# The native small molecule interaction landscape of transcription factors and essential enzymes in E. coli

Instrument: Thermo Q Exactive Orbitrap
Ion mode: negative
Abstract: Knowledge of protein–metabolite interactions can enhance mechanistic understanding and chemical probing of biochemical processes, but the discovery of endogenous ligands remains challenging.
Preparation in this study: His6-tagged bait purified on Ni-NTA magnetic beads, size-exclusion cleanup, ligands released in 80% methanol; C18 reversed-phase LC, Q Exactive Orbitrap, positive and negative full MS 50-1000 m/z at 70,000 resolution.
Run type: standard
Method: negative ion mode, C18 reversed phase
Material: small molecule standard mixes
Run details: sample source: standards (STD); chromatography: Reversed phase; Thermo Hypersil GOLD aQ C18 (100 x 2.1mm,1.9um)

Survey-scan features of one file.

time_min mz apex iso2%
2.26 470.804 9.9e3 -
2.26 211.097 8.9e3 -
2.28 289.072 4.1e4 -
2.28 314.885 1.2e4 -
2.30 236.906 1.3e4 -
2.30 416.845 1.2e4 -
2.30 454.828 1.2e4 -
2.30 238.907 1.2e4 -
2.30 172.993 1.2e4 -
2.30 263.911 1.1e4 -
2.30 402.849 1.1e4 -
2.30 187.972 1.0e4 -
2.33 284.893 1.5e4 -
2.33 207.953 1.3e4 -
2.33 328.916 1.1e4 -
2.33 193.951 1.1e4 -
2.35 186.914 1.1e4 -
2.35 604.829 9.2e3 -
2.35 221.933 9.1e3 -
2.37 430.846 1.6e4 -
2.37 526.796 1.0e4 -
2.39 300.099 3.3e4 -
2.39 236.945 3.3e4 -
2.39 312.889 3.2e4 -
2.39 412.870 1.7e4 -
2.39 507.809 1.3e4 -
2.41 296.893 2.3e4 -
2.42 284.268 1.2e4 -
2.42 574.817 1.0e4 -
2.44 280.918 4.8e4 -
2.44 205.952 3.9e4 -
2.44 279.921 2.3e4 -
2.44 243.091 2.2e4 -
2.44 183.102 1.9e4 -
2.44 440.811 1.3e4 -
2.44 403.918 1.1e4 -
2.46 162.055 2.3e4 -
2.46 250.961 2.1e4 -
2.46 316.898 1.8e4 -
2.46 328.903 1.6e4 -
2.46 454.811 1.6e4 -
2.46 342.879 1.5e4 -
2.46 480.862 1.5e4 -
2.46 212.075 1.4e4 -
2.46 405.985 1.4e4 -
2.48 323.910 2.1e4 -
2.48 426.815 1.3e4 -
2.48 414.868 1.3e4 -
2.48 194.948 1.2e4 -
2.50 157.086 2.4e4 -
2.50 271.119 1.8e4 -
2.50 222.918 1.7e4 -
2.50 466.828 1.4e4 -
2.50 225.113 1.1e4 -
2.51 178.954 7.2e4 -
2.51 162.977 4.6e4 -
2.51 203.046 4.1e4 -
2.51 210.900 1.7e4 -
2.51 227.114 1.4e4 -
2.51 401.044 1.2e4 -
2.53 314.012 1.7e4 -
2.53 185.081 1.2e4 -
2.55 332.099 4.6e4 -
2.55 218.118 4.3e4 -
2.55 296.912 2.1e4 -
2.55 400.852 2.0e4 -
2.55 333.062 1.9e4 -
2.55 215.048 1.7e4 -
2.55 293.935 1.6e4 -
2.55 155.946 1.2e4 -
2.55 514.777 1.2e4 -
2.57 264.940 6.2e4 -
2.57 348.077 5.9e4 -
2.57 294.897 5.8e4 -
2.57 208.928 5.6e4 -
2.57 315.051 3.0e4 -
2.57 480.810 2.0e4 -
2.57 442.863 1.3e4 -
2.57 198.932 1.2e4 -
2.59 228.066 2.8e4 -
2.59 343.079 2.6e4 -
2.59 396.840 2.5e4 -
2.59 384.874 1.8e4 -
2.59 286.906 1.8e4 -
2.60 418.861 1.6e4 -
2.60 314.923 1.3e4 -
2.62 342.006 4.1e4 -
2.62 326.029 2.7e4 -
2.62 371.153 2.0e4 -
2.62 374.889 1.6e4 -
2.62 432.822 1.5e4 -
2.62 373.049 1.4e4 -
2.64 328.026 1.8e4 -
2.64 466.847 1.6e4 -
2.64 331.176 1.5e4 -
2.66 310.892 3.4e4 -
2.66 372.890 1.4e4 -
2.68 326.885 1.7e4 -
2.68 239.957 1.6e4 -
2.68 174.994 1.4e4 -
2.69 284.925 4.6e4 -
2.69 394.844 4.6e4 -
2.69 524.783 2.5e4 -
2.69 420.823 2.3e4 -
2.69 172.039 2.3e4 -
2.69 306.930 1.7e4 -
2.71 380.863 2.4e4 -
2.71 372.856 2.0e4 -
2.71 432.841 1.8e4 -
2.71 399.156 1.7e4 -
2.71 365.904 1.6e4 -
2.73 254.059 3.8e4 -
2.73 307.119 2.3e4 -
2.73 150.953 1.7e4 -
2.73 401.044 1.5e4 -
2.75 163.087 4.7e4 -
2.75 282.913 2.1e4 -
2.78 254.934 1.9e4 -
2.80 534.803 4.7e4 -
2.80 242.930 2.1e4 -
2.80 352.935 1.8e4 -
2.82 506.807 5.6e4 -
2.82 333.155 3.6e4 -
2.82 314.901 3.3e4 -
2.82 267.952 2.7e4 -
2.82 427.848 2.4e4 -
2.82 356.878 1.9e4 -
2.82 209.045 1.7e4 -
2.83 265.020 4.8e4 -
2.83 546.820 3.8e4 -
2.83 412.869 2.8e4 -
2.83 224.921 2.5e4 -
2.83 485.038 2.5e4 -
2.83 229.144 2.4e4 -
2.83 311.132 2.3e4 -
2.83 229.050 1.9e4 -
2.85 424.836 4.3e4 -
2.85 378.866 3.7e4 -
2.85 387.202 2.3e4 -
2.85 159.981 1.9e4 -
2.85 403.197 1.9e4 -
2.85 185.154 1.7e4 -
2.87 354.864 7.9e4 -
2.87 182.988 7.6e4 -
2.87 156.051 6.4e4 -
2.87 225.937 3.1e4 -
2.87 358.912 2.8e4 -
2.87 273.134 2.8e4 -
2.87 167.034 2.8e4 -
2.87 362.888 2.7e4 -
2.87 580.791 2.3e4 -
2.87 250.912 2.2e4 -
2.87 336.924 2.2e4 -
2.87 504.846 2.1e4 -
2.87 199.097 2.0e4 -
2.87 475.870 2.0e4 -
2.87 385.169 1.8e4 -
2.88 518.825 3.3e4 -
2.88 477.814 2.4e4 -
2.90 370.858 3.1e4 -
2.90 494.806 2.4e4 -
2.92 461.836 4.1e4 -
2.92 508.805 4.0e4 -
2.92 344.893 2.3e4 -
2.92 447.858 2.2e4 -
2.92 257.107 2.0e4 -
2.94 308.912 1.1e5 -
2.94 406.861 8.0e4 -
2.94 422.839 7.2e4 -
2.94 448.818 5.5e4 -
2.94 464.795 3.3e4 -
2.94 470.821 2.9e4 -
2.94 407.862 2.4e4 -
2.95 562.798 5.6e4 -
2.95 158.060 4.4e4 -
2.95 475.853 2.5e4 -
2.97 195.029 9.6e4 -
2.97 487.305 9.2e4 -
2.97 317.160 4.5e4 -
2.97 522.785 4.0e4 -
2.97 415.902 2.4e4 -
2.97 308.962 2.1e4 -
2.99 362.921 2.5e4 -
3.00 254.977 8.2e4 -
3.00 283.929 3.8e4 -
3.00 400.851 2.1e4 -
3.02 221.081 8.3e4 -
3.02 411.933 3.8e4 -
3.02 302.961 3.0e4 -
3.02 366.022 2.9e4 -
3.02 327.086 2.8e4 -
3.02 466.846 2.6e4 -
3.02 358.944 2.4e4 -
3.04 460.836 1.1e5 -
3.04 281.975 1.0e5 -
3.04 609.146 6.7e4 -
3.04 199.006 6.0e4 -
3.04 356.940 4.5e4 -
3.04 456.905 3.4e4 -
3.04 253.980 3.2e4 -
